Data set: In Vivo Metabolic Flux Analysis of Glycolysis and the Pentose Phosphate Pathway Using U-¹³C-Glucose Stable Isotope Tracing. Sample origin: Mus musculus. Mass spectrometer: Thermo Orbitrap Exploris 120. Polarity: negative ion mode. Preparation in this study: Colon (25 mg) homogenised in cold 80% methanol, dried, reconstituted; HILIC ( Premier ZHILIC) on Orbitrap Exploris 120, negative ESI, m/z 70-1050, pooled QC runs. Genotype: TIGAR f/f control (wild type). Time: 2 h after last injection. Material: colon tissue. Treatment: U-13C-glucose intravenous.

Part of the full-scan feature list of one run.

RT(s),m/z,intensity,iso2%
209,197.9579,2.9e5,-
209,238.9128,2.4e5,-
209,112.9231,2.4e5,-
209,72.9431,2.4e5,-
210,92.0345,1.4e6,-
210,128.0354,1.2e6,-
210,149.0456,3.1e5,-
210,276.9316,7.7e5,-
210,140.9759,2.9e5,-
210,275.9352,2.8e5,-
210,359.1248,2.4e5,-
210,131.8900,1.7e6,-
210,239.0773,6.8e5,-
210,142.9986,5.9e5,-
210,88.0404,5.5e5,-
210,258.9210,4.8e5,-
210,277.0510,4.2e5,-
211,134.8837,7.9e5,-
211,99.0088,5.3e5,-
211,184.8586,3.6e5,-
211,92.9280,2.2e6,-
211,94.9251,1.4e6,-
211,176.8593,7.4e5,-
211,279.2330,5.9e5,-
211,130.0874,3.7e5,-
211,303.2330,3.2e5,-
211,182.8566,8.1e5,-
211,116.0353,2.8e5,-
212,137.8919,1.3e6,-
212,182.8616,8.1e5,-
212,302.0552,5.9e5,-
212,228.9934,4.7e5,-
212,98.9491,4.1e5,-
212,96.9221,3.4e5,-
212,155.9111,1.8e6,76
212,90.0277,6.8e5,-
212,146.0459,4.9e5,-
212,159.9055,4.6e5,-
212,91.0311,4.2e5,-
212,224.8119,3.3e5,-
